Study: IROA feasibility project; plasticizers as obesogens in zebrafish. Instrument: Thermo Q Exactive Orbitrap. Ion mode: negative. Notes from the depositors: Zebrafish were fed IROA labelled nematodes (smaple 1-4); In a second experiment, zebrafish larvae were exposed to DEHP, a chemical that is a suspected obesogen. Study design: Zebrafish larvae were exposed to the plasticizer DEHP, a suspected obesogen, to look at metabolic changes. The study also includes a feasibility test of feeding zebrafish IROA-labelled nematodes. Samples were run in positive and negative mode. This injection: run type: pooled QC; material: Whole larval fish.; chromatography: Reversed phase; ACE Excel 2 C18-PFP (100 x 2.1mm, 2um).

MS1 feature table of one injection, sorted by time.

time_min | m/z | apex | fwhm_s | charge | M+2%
9.21 | 153.092 | 2.1e5 | 2 | - | -
9.21 | 211.097 | 1.7e5 | 2 | - | -
9.21 | 160.842 | 1.0e5 | 2 | - | -
9.21 | 162.839 | 8.6e4 | 2 | - | -
9.21 | 185.118 | 5.3e4 | 1 | - | -
9.21 | 271.050 | 4.3e5 | 1 | - | -
9.21 | 277.066 | 1.5e5 | 1 | - | -
9.21 | 245.055 | 2.5e5 | 1 | - | -
9.21 | 239.086 | 9.1e4 | 1 | - | -
9.22 | 243.122 | 2.6e5 | 2 | - | -
9.22 | 333.007 | 1.3e5 | 1 | - | -
9.22 | 349.200 | 1.8e5 | 1 | - | -
9.22 | 71.012 | 8.8e4 | 1 | - | -
9.22 | 441.147 | 2.7e5 | 4 | - | -
9.23 | 169.087 | 3.2e5 | 2 | - | -
9.23 | 429.121 | 2.1e5 | 2 | - | -
9.24 | 224.077 | 3.0e5 | 2 | - | -
9.24 | 143.108 | 1.3e5 | 3 | - | -
9.24 | 165.019 | 2.8e5 | 2 | - | -
9.24 | 376.206 | 2.4e5 | 2 | - | -
9.24 | 399.189 | 2.8e5 | 2 | - | -
9.24 | 303.109 | 2.3e5 | 2 | - | -
9.25 | 435.132 | 4.5e5 | 3 | - | -
9.25 | 420.171 | 3.1e5 | 1 | - | -
9.25 | 185.083 | 2.4e5 | 2 | - | -
9.25 | 106.041 | 2.1e5 | 2 | - | -
9.25 | 121.066 | 7.7e4 | 1 | - | -
9.26 | 245.056 | 2.2e5 | 1 | - | -
9.26 | 275.104 | 1.7e5 | 1 | - | -
9.26 | 436.133 | 1.5e5 | 3 | - | -
9.26 | 232.102 | 1.1e5 | 1 | - | -
9.26 | 242.997 | 2.8e5 | 2 | - | -
9.26 | 287.610 | 1.7e5 | 1 | - | -
9.26 | 350.151 | 6.5e4 | 2 | - | -
9.26 | 89.024 | 1.1e5 | 2 | - | -
9.26 | 247.053 | 5.8e4 | 1 | - | -
9.27 | 277.065 | 2.3e5 | 2 | - | -
9.27 | 160.842 | 6.6e4 | 2 | - | -
9.27 | 287.022 | 5.5e4 | 1 | - | -
9.27 | 239.085 | 3.8e5 | 2 | 2 | -
9.27 | 211.098 | 3.7e5 | 2 | 1 | -
9.27 | 339.036 | 9.5e4 | 1 | 1 | -
9.27 | 267.039 | 5.4e4 | 1 | - | -
9.27 | 303.076 | 5.3e4 | 1 | - | -
9.28 | 241.106 | 1.0e5 | 2 | 1 | -
9.28 | 245.067 | 3.7e5 | 2 | 2 | -
9.29 | 145.087 | 2.8e5 | 3 | 1 | -
9.29 | 92.007 | 7.7e4 | 25 | - | -
9.29 | 89.024 | 1.3e5 | 16 | - | -
9.29 | 287.151 | 1.1e5 | 2 | 1 | -
9.29 | 85.004 | 1.1e5 | 46 | - | -
9.29 | 295.064 | 9.7e4 | 2 | 1 | -
9.30 | 245.012 | 4.0e5 | 2 | 1 | 5
9.30 | 87.008 | 6.8e4 | 45 | - | -
9.30 | 514.286 | 7.0e4 | 2 | 1 | -
9.31 | 233.043 | 9.8e4 | 2 | 1 | -
9.31 | 227.002 | 9.8e4 | 3 | 1 | -
9.31 | 121.066 | 7.7e4 | 2 | 1 | -
9.31 | 280.975 | 5.1e4 | 2 | 1 | -
9.32 | 112.999 | 5.2e4 | 16 | - | -
9.32 | 229.017 | 9.7e4 | 2 | 1 | -
9.32 | 445.209 | 6.3e4 | 2 | 1 | -
9.33 | 288.620 | 7.5e4 | 4 | 2 | -
9.33 | 259.118 | 1.3e5 | 3 | 1 | -
9.33 | 287.611 | 5.7e4 | 2 | 2 | -
9.34 | 242.943 | 1.9e5 | 24 | - | -
9.34 | 200.129 | 5.1e4 | 2 | - | -
9.35 | 102.956 | 1.3e5 | 24 | - | -
9.35 | 327.143 | 6.1e4 | 2 | 1 | -
9.35 | 229.107 | 1.1e5 | 2 | 1 | -
9.35 | 129.976 | 5.8e4 | 24 | - | -
9.36 | 281.101 | 1.3e5 | 2 | 1 | -
9.36 | 242.997 | 2.9e5 | 2 | 1 | 4
9.36 | 317.113 | 1.9e5 | 2 | 1 | 3
9.36 | 273.123 | 8.2e4 | 2 | 1 | -
9.36 | 231.160 | 7.8e4 | 2 | 1 | -
9.37 | 269.139 | 1.0e5 | 2 | 1 | -
9.38 | 215.128 | 9.3e4 | 3 | 1 | -
9.39 | 282.992 | 7.6e4 | 3 | 1 | -
9.39 | 200.092 | 7.5e4 | 4 | - | -
9.40 | 541.266 | 8.2e4 | 2 | 1 | 7
9.40 | 286.116 | 5.5e4 | 2 | 2 | -
9.40 | 303.181 | 7.5e4 | 4 | 1 | -
9.41 | 167.035 | 2.6e5 | 2 | 1 | -
9.41 | 287.151 | 1.3e5 | 2 | 1 | -
9.41 | 183.103 | 8.7e4 | 2 | 1 | -
9.42 | 201.114 | 8.5e4 | 3 | 1 | -
9.43 | 215.092 | 1.4e5 | 2 | 1 | -
9.43 | 158.979 | 9.0e4 | 24 | - | -
9.43 | 303.006 | 7.6e4 | 2 | 1 | 34
9.43 | 381.023 | 7.5e4 | 2 | 1 | -
9.43 | 165.091 | 5.1e4 | 2 | - | -
9.43 | 399.147 | 1.7e5 | 2 | 1 | 7
9.43 | 164.927 | 1.5e5 | 24 | - | -
9.43 | 244.041 | 1.1e5 | 3 | - | -
9.43 | 146.939 | 8.6e4 | 25 | - | -
9.43 | 375.007 | 7.0e4 | 2 | 1 | -
9.43 | 217.108 | 5.8e4 | 3 | 1 | -
9.43 | 79.956 | 5.6e4 | 2 | - | -
9.45 | 219.028 | 1.1e5 | 2 | 1 | -
